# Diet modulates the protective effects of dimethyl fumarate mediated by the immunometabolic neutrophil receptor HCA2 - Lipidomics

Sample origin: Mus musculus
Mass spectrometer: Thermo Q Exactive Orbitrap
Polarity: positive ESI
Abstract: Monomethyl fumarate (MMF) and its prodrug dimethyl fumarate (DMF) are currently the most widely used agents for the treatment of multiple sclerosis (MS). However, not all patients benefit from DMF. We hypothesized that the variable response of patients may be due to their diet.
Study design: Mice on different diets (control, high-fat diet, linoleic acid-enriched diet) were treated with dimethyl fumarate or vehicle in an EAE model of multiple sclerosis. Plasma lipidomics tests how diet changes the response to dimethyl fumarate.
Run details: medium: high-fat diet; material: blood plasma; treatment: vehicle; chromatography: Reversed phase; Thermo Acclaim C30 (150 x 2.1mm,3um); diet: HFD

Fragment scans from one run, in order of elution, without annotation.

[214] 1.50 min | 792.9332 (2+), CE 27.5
133.0867;100 1303.6963;72 585.2928;61 1347.7211;53 1259.6522;42 409.1823;39 1215.6444;36 1391.7506;34 453.2136;31 1169.6588;28 629.3166;27 1228.0298;26 1425.2778;25 1046.2427;24 365.1559;21 497.2391;21 177.1125;21 501.5814;19

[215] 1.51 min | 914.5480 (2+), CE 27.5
133.0863;100 1788.9878;71 1790.0046;47 177.1129;32 736.8348;21 1712.8185;20 1435.7476;19 1198.3456;18 441.9032;18 386.1508;15 258.9226;15 263.7209;15 182.8634;13 155.0706;12 131.0708;11

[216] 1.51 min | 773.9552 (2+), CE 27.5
1508.8549;100 133.0863;87 1507.8485;68 177.1126;23 1509.8733;13 327.2050;8 155.0705;8 137.0591;8 131.0700;8 239.1493;7 1211.5620;7 463.2594;7 1470.9553;7 538.7803;7 723.1171;7 283.1754;6 419.2294;6 199.0968;6

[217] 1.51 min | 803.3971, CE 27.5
89.0599;100 133.0865;37 91.9490;31 91.9541;24 284.0707;21 247.8731;21 113.9311;14 56.0469;13

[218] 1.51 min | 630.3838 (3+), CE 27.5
133.0864;100 1798.5653;28 1006.6468;27 570.7527;23 550.6829;22 177.1122;19 245.8690;18 189.1477;16 154.7557;16

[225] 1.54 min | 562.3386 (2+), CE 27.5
91.9513;100 265.7180;30 532.4888;27 143.2459;26 89.0600;26 174.5746;24 513.5409;23 114.8934;23 397.2621;23 86.8781;22 307.8907;22 94.9928;21 118.4858;21 138.2254;21 292.2206;20

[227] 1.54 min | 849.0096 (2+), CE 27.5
133.0865;100 177.1123;29 738.6316;13 199.0980;12 710.2146;11 513.5031;10 155.0700;10 327.2042;9 239.1513;9 137.0593;7 185.2784;7 131.0703;7 170.9458;7 163.1463;6 143.9462;6 126.4355;5 125.1422;4

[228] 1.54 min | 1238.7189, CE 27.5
91.9533;100 89.0600;100 133.0866;47 95.0498;26 86.0782;26 150.1815;25

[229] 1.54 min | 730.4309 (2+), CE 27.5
133.0864;100 177.1124;28 1421.7878;14 111.0442;12 1420.7637;11 155.0716;11 134.0899;10 137.0599;9 283.1757;9 239.1499;8 175.0970;7 151.0971;6 113.0601;6 131.0705;6 816.4612;6 117.0912;6 924.4883;6 1118.3475;5

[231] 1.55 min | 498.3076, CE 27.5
91.9501;100 462.1711;56 104.1072;54

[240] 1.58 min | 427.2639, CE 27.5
427.2682;100 427.1464;1

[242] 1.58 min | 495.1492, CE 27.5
495.1536;100 459.1740;5 55.0168;5 91.9533;2 345.1070;1 332.0752;1 284.2547;1 84.0516;1 465.9109;1

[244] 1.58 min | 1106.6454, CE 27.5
89.0599;100 91.9547;85 91.9485;71 133.0864;59 1007.4563;32 463.0262;30 471.0224;28 287.9829;28 280.2219;26 223.2432;26

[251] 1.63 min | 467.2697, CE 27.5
467.2741;100 51.9190;5 221.1110;2 176.1005;1 280.2259;1 91.9531;1 201.1379;1 278.2108;1 224.0742;1 91.9476;1 274.7971;1 71.9807;1 57.0704;1

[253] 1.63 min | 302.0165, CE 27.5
227.1185;100 270.1245;92 158.0605;8 112.0999;7 261.1468;5

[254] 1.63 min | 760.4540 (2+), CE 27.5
133.0864;100 177.1124;25 131.0708;14 155.0718;8 111.0446;7 287.1499;7 145.1118;7 221.1397;6 994.2078;6 244.4301;6 302.7315;6 726.1607;6 811.7410;6 1055.9978;6 133.3923;6 239.1496;6 284.3594;6 137.0599;6

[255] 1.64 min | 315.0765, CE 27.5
315.0807;100 182.0433;6 257.0752;4 91.9510;2 269.1300;2 297.1228;1 279.0491;1 190.2230;1 138.0525;1

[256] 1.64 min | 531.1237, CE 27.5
531.1289;100 91.9524;15 221.1111;13 89.0599;8 455.4345;6 185.0313;6 169.9305;6 472.3139;6 487.7671;6 75.9016;6 184.0018;5 52.9736;4

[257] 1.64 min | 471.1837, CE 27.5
219.1750;100 235.0905;79 253.1013;25 120.0812;11 91.9517;8 203.1189;7 252.0928;5 146.0603;5 237.1070;5 235.1141;4 418.4998;4 117.1274;4 131.9787;4 66.9796;3 93.8809;3

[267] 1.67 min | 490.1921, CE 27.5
91.9493;100 118.8384;47 366.1901;46 350.6592;44 228.8964;43 299.1779;42 330.3885;39 91.9544;38

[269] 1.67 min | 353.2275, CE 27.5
353.2308;100 309.0369;2 270.2267;1 103.9424;1 265.0491;1 60.0654;1 56.0587;1 106.8723;1

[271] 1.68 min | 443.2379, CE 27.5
443.2430;100 398.7250;14 74.7032;12 86.5163;12 126.7717;12 58.0891;10 54.1251;9

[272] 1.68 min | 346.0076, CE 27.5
302.0314;100 232.0618;36 91.9501;31 140.9786;25 154.8167;22 178.1922;22 77.0250;19 79.8880;18

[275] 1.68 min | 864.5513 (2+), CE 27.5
133.0862;100 829.1369;42 862.0547;31 300.7800;28 212.0782;25 184.8612;22 133.7451;20

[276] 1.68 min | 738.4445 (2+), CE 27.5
133.0864;100 177.1124;30 111.0447;11 131.0710;9 155.0702;8 454.0650;7 856.7164;7 220.1031;7 419.3377;7 700.4379;7

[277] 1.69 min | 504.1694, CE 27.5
267.0804;100 146.0607;74 91.9515;19 504.1760;10 179.0635;9 203.1191;7 125.0158;5 298.1229;4 199.1755;4 90.8640;4 77.8892;4

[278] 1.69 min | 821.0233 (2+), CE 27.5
133.0859;100 1248.1100;35 778.2769;32 846.1888;27 485.9337;26 217.1694;22 228.0908;22 159.5168;21 177.2480;20 181.0905;18 117.5635;16 142.4207;15

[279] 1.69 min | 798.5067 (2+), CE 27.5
133.0858;100 1064.1890;53 1131.4301;45 648.1652;43 423.5839;43 518.0776;42 583.5336;38 257.1017;38 738.3257;38 558.2490;36 279.2331;36 503.0209;35 232.3609;35 255.5020;33 257.9340;32 276.6866;29 154.4924;23 153.3940;23

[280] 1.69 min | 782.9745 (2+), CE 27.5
133.0862;100 177.1121;29 607.4648;16 771.3314;15 552.6823;12 546.1895;12 365.9349;11 131.0710;10 227.7234;10 208.3626;9 160.6849;9 111.0440;9 145.7548;9

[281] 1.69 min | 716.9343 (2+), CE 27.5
133.0865;100 177.1131;21 1001.4922;11 1021.9542;10 121.6612;10 287.1499;10 113.0596;9 475.0738;9 694.3648;9 595.4854;9 259.9402;8 128.5904;7

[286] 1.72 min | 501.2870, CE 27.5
501.2925;100 219.1751;67 283.1237;28 265.1123;16 122.0718;10 91.9517;9 227.2855;7 320.9511;6 139.0983;6 110.8981;5

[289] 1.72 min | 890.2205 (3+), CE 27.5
1809.8772;100 2355.0107;88 2370.0232;86 307.2664;73 559.0800;73 924.8080;69 1282.2250;66 611.6423;61 324.6868;57 344.2172;51 193.3817;45 185.3727;41

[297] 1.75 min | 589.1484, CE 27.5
589.1539;100 91.9500;17 553.1805;16 403.3081;9 308.8733;8 385.3164;8 53.9981;6

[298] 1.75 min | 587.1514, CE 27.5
587.1581;100 551.1788;14 57.0339;10 91.9541;8 466.2967;8 334.3997;7 441.7760;7 186.1241;7 70.1009;6

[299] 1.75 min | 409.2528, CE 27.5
409.2573;100 91.9526;1

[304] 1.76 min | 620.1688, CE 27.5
91.9504;100 89.0601;62 133.0864;55 244.9000;26 257.9415;23 93.0107;21 87.9167;20

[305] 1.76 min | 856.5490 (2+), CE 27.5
133.0858;100 892.9971;44 1530.7800;42 464.1609;41 254.0796;38 335.0973;31 215.9228;27 164.2866;23 161.8898;23 123.4185;20 137.0593;19

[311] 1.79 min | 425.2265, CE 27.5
425.2322;100 91.9516;20 187.9484;10 218.2167;8 89.9274;8 66.9967;8 84.9609;7

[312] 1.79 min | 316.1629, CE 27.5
316.1660;100 241.1342;90 284.1400;86 158.0610;7 91.9531;4 284.1716;4 288.0528;3 147.8456;3 53.9647;3

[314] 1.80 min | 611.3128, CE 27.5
611.3196;100 91.9527;18 133.0869;11 89.0598;10 347.9937;10 369.0511;10 323.7496;9 485.5250;9 422.7713;9 88.0905;8 76.0267;8

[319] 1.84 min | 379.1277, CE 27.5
91.9516;100 309.1702;45 86.0949;27 216.1826;26 224.1852;26 125.1654;25 128.9477;25 194.1062;25 197.7983;23

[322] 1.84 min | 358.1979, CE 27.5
85.0288;100 317.0561;53 191.1080;51 358.2023;41 166.8889;35 214.2385;34 341.2913;33 68.9180;23

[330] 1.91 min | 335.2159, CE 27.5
335.2203;100 91.9508;1

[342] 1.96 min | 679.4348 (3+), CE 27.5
679.4407;100 286.4328;3 210.7815;3 149.9613;3 302.8262;3 190.4088;2 180.0230;2

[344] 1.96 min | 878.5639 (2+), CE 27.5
133.0860;100 307.2643;99 1555.7390;48 177.1132;35 260.2249;35 403.4019;33 392.8894;32 214.6829;29 145.8403;27 135.6790;23 128.5948;22 127.2751;21 125.2965;20 121.4888;18

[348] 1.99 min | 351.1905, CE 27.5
91.9508;100 235.0389;34 108.0932;25

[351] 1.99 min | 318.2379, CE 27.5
318.2414;100 202.0011;3 91.9524;3 118.0042;3 169.1368;3 105.0840;2

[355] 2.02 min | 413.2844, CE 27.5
413.2890;100 353.0273;5 91.9522;3 219.1454;2 404.9056;2 111.9532;2 236.0273;2

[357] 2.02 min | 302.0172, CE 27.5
112.1001;100 91.9512;26 92.0188;17

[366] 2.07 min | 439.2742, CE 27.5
219.1750;100 221.1114;31 439.2791;11

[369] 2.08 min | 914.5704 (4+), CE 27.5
309.2786;100 2509.5874;74 2090.5793;73 1005.7336;66 560.1627;54 376.1642;51 454.1876;48 267.3167;43 255.9653;39 278.1329;39

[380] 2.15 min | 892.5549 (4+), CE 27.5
309.2792;100 1593.1392;62 1340.8567;55 794.2735;50 524.7309;44 488.7964;43 262.4586;37

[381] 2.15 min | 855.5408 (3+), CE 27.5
309.2798;100 177.1123;88 680.9717;49 1804.4923;49 1126.9006;45 573.5969;44 376.6036;36 273.9133;30 192.0143;27

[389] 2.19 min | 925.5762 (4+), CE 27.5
309.2806;100 307.2633;64 1211.6771;57

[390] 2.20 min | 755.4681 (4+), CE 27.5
755.4755;100 309.2794;11 510.2331;8 952.2111;8 615.0726;7 793.4969;7 310.7267;7 326.4692;6 364.7131;6 358.6353;6 262.4238;5 278.0005;5 240.0092;5

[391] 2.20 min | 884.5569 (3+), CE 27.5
309.2809;100 371.2270;93 1129.0963;76 247.3393;50 283.1761;50

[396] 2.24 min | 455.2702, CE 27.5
219.1751;100 120.0812;24 237.1062;17 455.2735;9

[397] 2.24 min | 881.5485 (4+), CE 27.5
309.2813;100 829.9908;43 871.1754;43 468.1237;39 415.2562;37 340.5160;34 309.2452;33 306.2696;33 256.0802;31

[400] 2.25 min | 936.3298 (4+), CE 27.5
309.2795;100 2914.8794;43 2515.0598;41 511.0070;38 281.2458;36 494.4575;32 307.2639;29 283.1749;27

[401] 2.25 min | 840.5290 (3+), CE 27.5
309.2773;100 177.1122;72 281.2490;33 1552.8231;31 508.5886;30 307.2635;29 2198.5732;28 538.2144;27 581.0308;26 588.9387;25 833.5831;22 362.2200;21 449.6018;20 325.5950;20 177.9053;17

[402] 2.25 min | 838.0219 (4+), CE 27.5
309.2794;100 3179.5774;59 786.4515;55 860.3887;52 771.0235;52 663.1972;48 820.4524;43 423.1324;42 573.5335;42 278.2066;32

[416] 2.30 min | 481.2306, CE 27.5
481.2343;100 146.9824;64 91.9510;45 184.0751;10 435.3627;10 335.2595;10 154.9526;9 55.0618;7 70.9465;7

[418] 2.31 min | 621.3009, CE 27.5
269.2276;100 361.2749;95 91.9502;92 287.2389;54 189.1652;43 243.2106;37 81.0703;36 282.8650;36 173.0211;34 127.0850;28 153.8423;28 50.0235;23

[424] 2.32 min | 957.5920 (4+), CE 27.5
490.2924;100 431.2177;39 309.2785;38 590.3203;33 2163.9634;32 307.2633;28 3700.6145;25 1084.9933;22 724.4432;19

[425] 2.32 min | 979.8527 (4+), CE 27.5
309.2792;100 2106.8896;69 680.5251;67 696.7957;54 399.0722;45 313.0807;44 282.4941;44 358.4855;44

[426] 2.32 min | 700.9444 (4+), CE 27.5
2653.0229;100 309.2807;93 2623.0703;93 710.5236;82 1104.2870;78 772.1405;73 340.0237;68 300.9916;67 406.8256;64 712.3008;61 325.6651;57 336.2992;54 227.6771;50

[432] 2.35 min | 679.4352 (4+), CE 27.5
679.4400;100 1129.2639;23 273.5598;15 187.6525;14

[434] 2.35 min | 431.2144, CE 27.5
431.2187;100 91.9524;47 146.9823;39 285.2440;28 417.9694;13 261.0869;10 123.8951;10 168.1508;9

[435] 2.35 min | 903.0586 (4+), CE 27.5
309.2801;100 415.2525;25 3419.1550;25 3182.6265;25 1484.2451;23 620.6440;22 1942.7753;20 310.2845;18 588.3249;16 283.1745;16 283.2631;14 356.8188;13

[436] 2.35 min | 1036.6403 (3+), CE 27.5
518.3281;100 469.3098;99 2789.4104;82 309.2800;76 2442.7087;76 1296.9889;69 569.3453;65 568.3404;60 619.5502;58 319.1143;56 499.2755;55 323.9367;55 212.7658;47

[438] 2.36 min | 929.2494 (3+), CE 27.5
309.2799;100 307.2632;45 1450.8683;40 1505.3148;34 1279.0120;33 338.1539;24 281.2462;22

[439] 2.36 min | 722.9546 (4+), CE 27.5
309.2799;100 1735.9760;49 446.9886;46 683.5286;44 1281.9637;43 524.4583;40 778.9205;39 509.5173;39 545.0615;35 216.4318;34 253.3508;27

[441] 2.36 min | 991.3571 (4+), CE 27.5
3207.2537;100 1532.2208;86 309.2795;81 510.7347;77 726.3718;74 318.2173;67 492.4800;65 293.8988;62

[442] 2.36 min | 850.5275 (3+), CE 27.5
309.2798;100 177.1123;35 1514.6038;33 1329.0641;31 1396.9736;30 952.5149;27 365.8009;23 273.9508;21 210.0904;19 239.1925;19
